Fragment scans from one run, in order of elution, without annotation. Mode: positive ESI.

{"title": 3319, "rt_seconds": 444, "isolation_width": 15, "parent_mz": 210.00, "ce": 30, "mz": [55.056, 57.071, 69.071, 71.051, 80.949, 81.071, 93.037, 93.070, 95.049, 95.086, 97.065, 107.086, 109.101, 116.053, 119.086, 121.101, 123.081, 133.101, 135.116, 141.000, 149.023, 158.027, 160.917, 171.014, 177.956, 186.969, 187.009, 188.949, 191.143, 191.971, 192.961, 201.024, 202.964, 207.137, 209.116, 209.153], "rel": [15, 36, 24, 16, 36, 30, 14, 19, 38, 31, 15, 21, 22, 16, 20, 20, 21, 15, 17, 57, 75, 39, 29, 41, 26, 41, 18, 15, 25, 15, 23, 72, 100, 15, 34, 41]}

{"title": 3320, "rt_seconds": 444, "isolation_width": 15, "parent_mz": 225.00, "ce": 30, "mz": [53.039, 55.055, 57.071, 58.066, 67.055, 69.070, 73.047, 79.055, 81.070, 83.086, 85.065, 90.977, 91.058, 93.037, 93.070, 95.049, 95.086, 97.065, 107.086, 109.101, 119.086, 121.065, 121.101, 123.080, 123.117, 141.000, 165.055, 171.014, 185.030, 201.023, 215.040, 219.046, 219.174, 221.153, 224.128, 225.042], "rel": [26, 21, 45, 16, 21, 36, 18, 21, 40, 35, 20, 100, 56, 23, 60, 68, 52, 27, 26, 28, 19, 16, 30, 26, 19, 55, 29, 24, 47, 23, 62, 42, 26, 18, 68, 65]}

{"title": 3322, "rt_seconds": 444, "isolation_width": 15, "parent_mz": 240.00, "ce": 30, "mz": [55.055, 57.071, 58.066, 67.055, 69.071, 71.086, 73.047, 81.070, 83.086, 85.102, 89.060, 91.058, 93.037, 93.070, 95.086, 97.065, 97.102, 107.053, 107.086, 109.101, 121.101, 123.117, 135.081, 135.117, 208.882, 209.117, 218.868, 223.063, 224.063, 226.893, 231.034, 235.168, 237.079, 237.146, 238.080, 239.072], "rel": [4, 19, 22, 6, 8, 7, 6, 12, 5, 4, 5, 16, 5, 5, 13, 3, 4, 6, 5, 8, 5, 8, 4, 3, 3, 4, 4, 23, 5, 9, 4, 10, 100, 9, 21, 13]}

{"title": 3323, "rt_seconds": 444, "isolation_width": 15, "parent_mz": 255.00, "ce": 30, "mz": [51.941, 55.055, 57.071, 67.055, 69.071, 71.050, 71.086, 80.948, 81.070, 83.086, 88.076, 90.977, 93.037, 93.070, 95.086, 97.065, 97.101, 98.985, 107.086, 109.102, 111.044, 121.101, 123.080, 135.117, 149.023, 161.096, 209.117, 218.867, 233.154, 237.112, 239.095, 249.184, 250.188, 251.046, 251.126, 253.141], "rel": [30, 28, 93, 29, 50, 18, 39, 25, 49, 34, 20, 20, 22, 20, 56, 16, 22, 41, 16, 38, 16, 19, 17, 16, 41, 17, 41, 43, 16, 16, 24, 100, 21, 18, 38, 19]}

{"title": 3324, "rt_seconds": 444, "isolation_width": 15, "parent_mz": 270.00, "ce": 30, "mz": [51.941, 55.055, 57.071, 67.055, 67.935, 69.071, 70.066, 71.050, 71.086, 80.948, 81.070, 83.086, 85.065, 85.102, 88.076, 93.037, 93.070, 95.086, 97.101, 106.087, 107.085, 109.101, 111.117, 119.086, 121.101, 123.080, 123.117, 163.148, 218.868, 219.873, 220.884, 236.878, 256.263, 265.179, 265.253, 270.315], "rel": [29, 31, 100, 29, 13, 52, 19, 13, 61, 13, 51, 33, 13, 32, 41, 17, 17, 67, 25, 20, 15, 36, 16, 13, 25, 19, 18, 13, 62, 19, 27, 21, 13, 20, 15, 14]}

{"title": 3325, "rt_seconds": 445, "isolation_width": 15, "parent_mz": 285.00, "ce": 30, "mz": [51.941, 55.055, 57.071, 67.055, 69.070, 71.086, 72.938, 81.070, 83.086, 85.065, 85.102, 88.076, 90.948, 93.037, 93.070, 95.086, 97.101, 102.948, 107.086, 109.101, 121.101, 123.117, 149.023, 208.883, 218.868, 220.884, 226.893, 236.878, 242.248, 281.295, 282.224, 282.278, 283.260, 284.295, 284.331, 285.298], "rel": [19, 30, 67, 29, 47, 37, 19, 46, 43, 14, 15, 23, 16, 22, 15, 49, 30, 25, 21, 33, 24, 17, 72, 21, 57, 41, 14, 21, 19, 18, 15, 84, 35, 100, 25, 17]}

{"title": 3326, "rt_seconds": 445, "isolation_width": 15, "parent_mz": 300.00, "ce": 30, "mz": [51.941, 55.055, 57.071, 67.055, 69.071, 71.086, 80.050, 80.948, 81.070, 83.086, 90.977, 91.058, 93.037, 93.070, 95.086, 97.102, 107.086, 109.101, 121.101, 123.080, 123.117, 135.117, 149.023, 218.868, 219.871, 220.884, 225.043, 226.043, 236.879, 237.112, 279.232, 282.279, 293.174, 295.226, 299.062, 300.063], "rel": [22, 19, 75, 27, 42, 38, 53, 20, 41, 39, 28, 54, 21, 19, 51, 19, 20, 41, 24, 22, 25, 22, 22, 81, 24, 29, 100, 21, 20, 18, 21, 18, 22, 20, 52, 19]}

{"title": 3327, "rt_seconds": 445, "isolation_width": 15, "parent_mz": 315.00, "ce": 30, "mz": [55.055, 57.071, 59.032, 61.011, 62.990, 67.055, 69.071, 71.086, 73.047, 75.027, 77.042, 79.022, 81.070, 83.086, 85.102, 91.058, 93.037, 94.036, 95.016, 95.086, 97.102, 105.073, 109.101, 111.117, 119.089, 133.104, 147.120, 161.135, 209.117, 237.112, 301.291, 309.203, 309.327, 310.309, 313.273, 314.277], "rel": [7, 21, 17, 20, 5, 6, 13, 14, 16, 27, 83, 25, 6, 12, 8, 84, 100, 5, 10, 7, 13, 26, 5, 7, 9, 6, 4, 4, 7, 8, 4, 5, 4, 14, 22, 4]}

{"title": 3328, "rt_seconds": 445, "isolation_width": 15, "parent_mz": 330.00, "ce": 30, "mz": [55.055, 57.071, 59.032, 61.011, 67.055, 69.070, 71.086, 73.047, 75.027, 77.042, 81.070, 83.086, 85.102, 89.060, 91.058, 93.037, 94.036, 95.016, 95.034, 95.086, 97.102, 98.984, 109.102, 111.117, 123.118, 165.128, 218.869, 221.700, 310.309, 313.274, 325.292, 326.294, 327.078, 328.338, 329.323, 330.332], "rel": [6, 19, 7, 9, 6, 10, 11, 5, 39, 16, 9, 11, 6, 5, 14, 100, 5, 6, 6, 15, 9, 13, 9, 4, 6, 5, 7, 4, 9, 8, 26, 11, 11, 13, 13, 6]}

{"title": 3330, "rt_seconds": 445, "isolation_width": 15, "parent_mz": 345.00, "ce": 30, "mz": [55.055, 57.071, 59.032, 61.011, 62.990, 67.055, 69.071, 71.086, 73.047, 75.027, 77.006, 77.042, 78.042, 79.021, 79.039, 83.086, 85.102, 91.058, 92.057, 93.037, 94.036, 95.016, 97.102, 105.073, 111.117, 119.089, 133.104, 145.104, 147.120, 161.136, 329.323, 330.326, 331.325, 341.306, 343.339, 344.340], "rel": [3, 9, 38, 30, 3, 4, 7, 9, 33, 49, 5, 68, 3, 13, 4, 9, 5, 63, 3, 69, 3, 3, 7, 24, 5, 8, 7, 7, 5, 4, 100, 29, 7, 4, 11, 4]}

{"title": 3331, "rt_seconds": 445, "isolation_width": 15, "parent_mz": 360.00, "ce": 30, "mz": [55.055, 57.071, 64.978, 67.055, 69.071, 71.086, 75.027, 80.948, 81.070, 83.086, 85.102, 90.977, 91.058, 93.037, 95.016, 95.086, 97.101, 107.052, 109.032, 109.101, 111.117, 121.101, 123.080, 123.117, 158.964, 226.951, 266.981, 267.269, 341.305, 342.307, 345.318, 346.321, 353.266, 354.269, 355.277, 358.367], "rel": [11, 45, 6, 14, 17, 30, 8, 10, 21, 16, 21, 18, 13, 68, 5, 30, 13, 9, 9, 21, 8, 7, 5, 11, 7, 10, 9, 15, 33, 8, 24, 7, 100, 30, 13, 15]}

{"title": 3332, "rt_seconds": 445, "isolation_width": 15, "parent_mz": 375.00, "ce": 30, "mz": [55.055, 57.071, 59.032, 61.011, 67.055, 69.071, 71.086, 73.047, 75.027, 77.042, 79.021, 80.948, 81.070, 83.086, 85.101, 89.060, 91.058, 93.037, 95.086, 97.102, 105.073, 109.101, 111.117, 147.065, 149.045, 167.055, 168.056, 195.122, 285.008, 299.061, 300.062, 329.323, 343.338, 355.068, 357.355, 369.123], "rel": [10, 20, 11, 13, 10, 18, 10, 20, 21, 32, 9, 17, 11, 15, 9, 12, 87, 53, 19, 9, 12, 12, 11, 9, 15, 100, 10, 11, 8, 36, 12, 25, 28, 9, 18, 14]}

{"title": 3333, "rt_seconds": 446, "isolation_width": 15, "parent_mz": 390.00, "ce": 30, "mz": [55.055, 57.071, 67.055, 69.071, 71.086, 75.027, 77.042, 80.948, 81.070, 83.086, 89.060, 91.058, 93.037, 95.086, 97.102, 107.053, 109.101, 111.117, 112.112, 121.101, 123.117, 149.023, 149.044, 150.027, 167.034, 167.055, 168.056, 169.035, 195.123, 197.201, 377.351, 383.336, 384.334, 385.332, 386.334, 389.326], "rel": [5, 19, 6, 11, 22, 5, 6, 7, 9, 8, 5, 3, 18, 11, 6, 24, 7, 4, 9, 3, 3, 100, 4, 10, 15, 18, 4, 8, 6, 14, 9, 9, 6, 10, 4, 4]}

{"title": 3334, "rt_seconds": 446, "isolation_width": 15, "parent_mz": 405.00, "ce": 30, "mz": [55.055, 57.071, 61.011, 64.978, 67.055, 69.071, 71.086, 73.047, 75.027, 77.042, 80.948, 81.070, 83.086, 85.102, 89.060, 91.058, 93.037, 95.086, 97.065, 97.102, 107.053, 109.102, 111.117, 117.073, 123.081, 123.117, 131.088, 147.066, 167.055, 169.035, 183.051, 195.122, 399.306, 399.348, 400.350, 401.347], "rel": [11, 26, 8, 12, 11, 24, 15, 9, 14, 19, 33, 19, 18, 9, 15, 23, 44, 20, 8, 16, 100, 17, 10, 17, 9, 14, 12, 13, 19, 23, 16, 12, 9, 100, 45, 16]}

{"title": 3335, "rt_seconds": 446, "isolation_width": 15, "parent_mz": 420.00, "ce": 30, "mz": [55.055, 57.071, 64.978, 67.055, 69.070, 71.086, 72.090, 80.948, 81.070, 83.086, 85.102, 89.060, 93.037, 95.086, 97.102, 107.052, 109.101, 119.086, 120.089, 121.101, 123.117, 127.148, 133.086, 149.023, 150.026, 167.056, 169.034, 171.138, 237.079, 239.148, 253.042, 301.144, 365.164, 413.267, 414.269, 417.342], "rel": [11, 72, 11, 11, 17, 100, 7, 22, 16, 11, 55, 25, 26, 18, 9, 35, 14, 100, 11, 8, 9, 16, 10, 90, 9, 18, 7, 8, 24, 18, 21, 7, 18, 43, 11, 8]}

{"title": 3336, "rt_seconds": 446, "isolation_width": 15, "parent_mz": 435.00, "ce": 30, "mz": [55.055, 57.071, 64.978, 67.055, 69.070, 71.086, 80.948, 81.070, 82.945, 83.086, 85.101, 89.060, 90.977, 93.037, 95.086, 97.101, 107.053, 109.101, 119.086, 123.117, 133.086, 137.132, 158.964, 167.055, 183.050, 226.951, 237.079, 239.148, 240.154, 313.273, 399.347, 410.378, 419.335, 428.380, 429.262, 429.319], "rel": [22, 52, 17, 21, 46, 27, 63, 17, 24, 31, 16, 68, 100, 31, 31, 14, 24, 26, 17, 19, 31, 14, 23, 26, 14, 31, 18, 56, 12, 13, 12, 34, 18, 15, 16, 32]}

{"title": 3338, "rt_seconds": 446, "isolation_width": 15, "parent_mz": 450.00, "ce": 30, "mz": [57.071, 59.061, 64.978, 67.055, 69.071, 71.086, 73.047, 80.948, 81.070, 82.946, 83.086, 85.102, 89.060, 90.977, 91.058, 93.037, 95.086, 97.101, 109.102, 123.117, 133.086, 149.023, 167.034, 167.055, 198.186, 239.095, 239.147, 240.097, 271.059, 299.062, 428.132, 443.231, 443.335, 445.157, 447.091, 449.360], "rel": [36, 11, 19, 11, 20, 27, 15, 28, 17, 9, 11, 16, 30, 14, 37, 11, 16, 11, 15, 9, 16, 100, 17, 23, 11, 40, 19, 9, 64, 10, 20, 10, 21, 12, 9, 12]}

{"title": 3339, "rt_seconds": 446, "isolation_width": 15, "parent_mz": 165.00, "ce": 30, "mz": [51.941, 67.935, 69.070, 72.045, 72.938, 81.070, 83.086, 89.071, 90.948, 93.037, 93.070, 95.049, 95.086, 96.938, 104.964, 105.070, 107.086, 109.065, 109.101, 114.948, 119.951, 122.974, 123.080, 132.959, 134.072, 137.060, 149.023, 150.969, 153.091, 157.018, 158.017, 158.154, 163.039, 163.112, 163.977, 165.091], "rel": [29, 17, 17, 31, 23, 34, 17, 46, 42, 19, 21, 25, 19, 17, 47, 17, 32, 56, 17, 18, 27, 41, 40, 69, 20, 20, 30, 20, 22, 22, 18, 34, 57, 100, 19, 17]}

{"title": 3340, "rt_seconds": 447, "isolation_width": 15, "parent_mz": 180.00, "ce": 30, "mz": [51.941, 58.066, 67.055, 67.936, 73.029, 81.070, 88.022, 93.070, 95.086, 102.948, 105.034, 107.086, 109.065, 109.101, 116.966, 119.086, 119.951, 121.101, 123.081, 130.982, 132.102, 132.959, 137.096, 144.997, 149.023, 150.951, 152.966, 159.013, 160.013, 163.977, 173.079, 177.956, 178.107, 179.034, 179.106, 180.101], "rel": [35, 14, 15, 19, 18, 24, 17, 22, 33, 20, 29, 22, 19, 19, 43, 24, 28, 20, 40, 33, 19, 46, 23, 15, 41, 21, 14, 100, 15, 34, 22, 26, 19, 46, 20, 17]}

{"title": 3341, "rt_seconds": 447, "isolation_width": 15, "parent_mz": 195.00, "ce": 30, "mz": [55.055, 57.071, 67.055, 69.071, 71.050, 74.097, 79.055, 81.070, 83.086, 85.065, 89.060, 93.070, 95.049, 95.086, 97.065, 100.076, 105.070, 107.086, 109.101, 111.117, 119.086, 121.101, 123.080, 135.044, 135.080, 135.117, 137.096, 139.111, 156.998, 167.070, 187.009, 191.086, 191.142, 193.120, 194.117, 195.174], "rel": [36, 63, 29, 80, 21, 100, 23, 41, 42, 21, 48, 27, 37, 56, 20, 34, 30, 47, 38, 32, 28, 37, 38, 25, 20, 25, 31, 57, 36, 32, 71, 26, 29, 23, 40, 42]}

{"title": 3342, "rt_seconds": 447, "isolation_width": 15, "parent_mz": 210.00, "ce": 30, "mz": [51.941, 53.039, 57.071, 67.055, 69.071, 80.948, 81.070, 83.086, 88.076, 93.070, 95.050, 95.086, 97.065, 107.086, 109.101, 111.081, 116.053, 119.086, 121.101, 123.081, 141.000, 149.023, 158.027, 160.917, 163.977, 171.014, 177.956, 186.969, 187.008, 191.143, 192.961, 201.024, 202.964, 207.138, 209.116, 209.153], "rel": [14, 15, 38, 19, 25, 43, 31, 17, 15, 13, 37, 30, 15, 20, 27, 13, 14, 19, 18, 17, 53, 67, 40, 27, 14, 41, 20, 37, 25, 21, 17, 67, 100, 19, 29, 35]}

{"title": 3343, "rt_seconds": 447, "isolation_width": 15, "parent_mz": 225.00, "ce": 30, "mz": [53.039, 57.071, 67.055, 69.070, 71.086, 79.055, 81.070, 83.086, 85.065, 90.977, 91.058, 93.037, 93.070, 95.050, 95.086, 97.065, 97.102, 107.086, 109.101, 111.081, 121.065, 121.102, 123.080, 123.117, 141.000, 158.964, 159.013, 165.055, 171.014, 185.029, 201.024, 215.040, 219.047, 219.174, 224.128, 225.042], "rel": [12, 20, 12, 16, 8, 11, 21, 16, 10, 100, 24, 8, 24, 26, 22, 10, 10, 12, 18, 8, 8, 12, 11, 8, 23, 9, 8, 13, 8, 15, 11, 35, 18, 12, 25, 25]}

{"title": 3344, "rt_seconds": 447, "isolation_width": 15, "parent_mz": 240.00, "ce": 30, "mz": [55.055, 57.071, 58.066, 67.055, 69.071, 71.086, 73.047, 81.070, 83.086, 89.060, 91.058, 93.037, 93.070, 95.086, 97.065, 107.053, 107.086, 109.101, 121.101, 123.080, 123.117, 135.080, 135.117, 179.107, 201.024, 209.116, 218.869, 220.885, 223.063, 224.065, 226.894, 235.169, 237.079, 237.147, 238.080, 239.073], "rel": [7, 29, 26, 8, 12, 9, 7, 15, 8, 6, 18, 7, 6, 14, 5, 7, 7, 9, 7, 4, 9, 5, 5, 4, 5, 7, 6, 5, 27, 6, 15, 12, 100, 13, 23, 15]}

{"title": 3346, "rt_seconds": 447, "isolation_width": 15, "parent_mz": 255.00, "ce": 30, "mz": [51.941, 55.055, 57.071, 67.055, 69.071, 71.050, 71.086, 80.948, 81.070, 83.086, 85.102, 88.076, 90.977, 93.037, 93.070, 95.049, 95.086, 97.065, 97.102, 98.985, 107.086, 109.101, 111.044, 121.101, 123.080, 123.117, 133.101, 135.117, 149.023, 209.117, 215.040, 218.868, 249.184, 250.188, 251.126, 253.142], "rel": [23, 33, 78, 33, 40, 19, 32, 26, 45, 36, 17, 19, 17, 21, 23, 14, 58, 18, 23, 35, 21, 35, 20, 15, 17, 24, 14, 16, 32, 28, 15, 35, 100, 16, 39, 18]}

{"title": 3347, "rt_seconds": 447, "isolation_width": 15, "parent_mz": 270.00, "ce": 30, "mz": [51.941, 55.055, 57.071, 67.055, 67.935, 69.071, 70.066, 71.086, 72.938, 80.948, 81.070, 83.086, 85.102, 88.076, 93.037, 93.071, 95.086, 97.102, 106.087, 107.086, 109.101, 111.117, 119.086, 121.101, 123.081, 123.117, 149.132, 208.883, 218.868, 219.871, 220.884, 236.878, 256.263, 265.179, 265.253, 267.120], "rel": [32, 26, 100, 25, 10, 43, 19, 51, 9, 9, 44, 36, 34, 36, 11, 16, 59, 26, 23, 11, 36, 14, 11, 15, 15, 21, 12, 12, 52, 15, 30, 20, 13, 10, 11, 10]}

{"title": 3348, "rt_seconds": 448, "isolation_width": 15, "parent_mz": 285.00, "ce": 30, "mz": [51.941, 55.055, 57.071, 67.055, 69.071, 71.086, 81.070, 83.086, 85.102, 88.076, 93.037, 93.070, 95.086, 97.065, 97.102, 102.949, 107.086, 109.101, 121.101, 123.117, 135.117, 149.023, 208.883, 218.868, 219.872, 220.884, 236.879, 242.248, 265.252, 281.294, 282.223, 282.278, 283.260, 284.295, 284.331, 285.298], "rel": [23, 33, 67, 25, 49, 40, 52, 42, 16, 24, 19, 24, 62, 20, 32, 27, 18, 36, 21, 18, 16, 74, 21, 48, 18, 47, 24, 23, 16, 16, 19, 80, 43, 100, 27, 26]}

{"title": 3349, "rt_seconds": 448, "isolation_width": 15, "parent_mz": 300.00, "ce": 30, "mz": [51.941, 55.055, 57.071, 67.055, 69.071, 71.050, 71.086, 80.050, 80.948, 81.070, 83.086, 85.102, 90.977, 91.059, 93.037, 93.070, 95.086, 97.065, 97.101, 107.086, 109.101, 121.101, 135.117, 149.023, 218.869, 219.871, 220.884, 225.043, 226.894, 236.879, 276.874, 279.232, 282.279, 293.175, 293.208, 299.062], "rel": [19, 25, 100, 30, 49, 18, 41, 67, 27, 61, 37, 19, 53, 34, 21, 23, 60, 18, 18, 28, 48, 34, 21, 67, 80, 21, 21, 43, 18, 32, 18, 22, 25, 18, 18, 45]}

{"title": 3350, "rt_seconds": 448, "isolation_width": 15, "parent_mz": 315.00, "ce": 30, "mz": [55.055, 57.071, 59.032, 61.011, 62.990, 67.055, 69.071, 71.086, 73.047, 75.027, 77.042, 78.042, 79.022, 81.001, 81.070, 83.086, 85.102, 91.058, 93.037, 95.016, 95.086, 97.102, 105.073, 109.101, 111.117, 119.089, 133.104, 147.120, 209.117, 237.112, 301.292, 309.203, 309.326, 310.309, 313.273, 314.276], "rel": [6, 22, 11, 14, 4, 6, 12, 15, 13, 23, 68, 4, 26, 5, 7, 12, 8, 87, 100, 9, 7, 12, 29, 5, 7, 10, 7, 4, 9, 8, 6, 5, 5, 12, 24, 5]}

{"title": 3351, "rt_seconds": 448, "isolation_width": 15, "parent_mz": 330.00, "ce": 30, "mz": [55.055, 57.071, 59.032, 61.011, 67.055, 69.071, 71.086, 75.027, 77.042, 80.948, 81.070, 83.086, 85.102, 91.058, 93.037, 95.034, 95.086, 97.066, 97.101, 98.985, 105.073, 109.102, 121.101, 123.117, 209.117, 218.868, 239.236, 310.310, 313.272, 325.199, 325.293, 326.297, 327.079, 328.339, 329.324, 330.336], "rel": [7, 16, 4, 4, 5, 12, 8, 28, 11, 5, 9, 7, 6, 14, 100, 5, 12, 4, 7, 16, 8, 9, 5, 7, 6, 6, 4, 12, 8, 4, 30, 8, 8, 11, 4, 11]}

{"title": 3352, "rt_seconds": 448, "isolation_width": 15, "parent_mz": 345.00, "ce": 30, "mz": [55.055, 57.071, 59.032, 61.011, 62.990, 67.055, 69.071, 71.086, 73.047, 75.027, 77.006, 77.042, 78.042, 79.022, 83.086, 85.102, 91.058, 92.057, 93.037, 94.037, 95.016, 95.086, 97.102, 105.073, 111.117, 119.089, 133.105, 145.105, 147.120, 161.135, 329.323, 330.326, 331.325, 341.305, 343.339, 344.342], "rel": [3, 8, 23, 22, 4, 3, 7, 9, 21, 38, 3, 49, 3, 11, 6, 4, 59, 3, 66, 4, 3, 3, 9, 20, 4, 6, 4, 6, 5, 3, 100, 27, 6, 7, 12, 4]}

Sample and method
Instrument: Thermo Q Exactive Orbitrap
Material: small molecule standard mixes
Run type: standard
Method: positive ion mode, C18 reversed phase
This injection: pulldowngroup: standards; chromatography: Reversed phase; Thermo Hypersil GOLD aQ C18 (100 x 2.1mm,1.9um); sample source: standards (STD)
Study: The native small molecule interaction landscape of transcription factors and essential enzymes in E. coli
Accession: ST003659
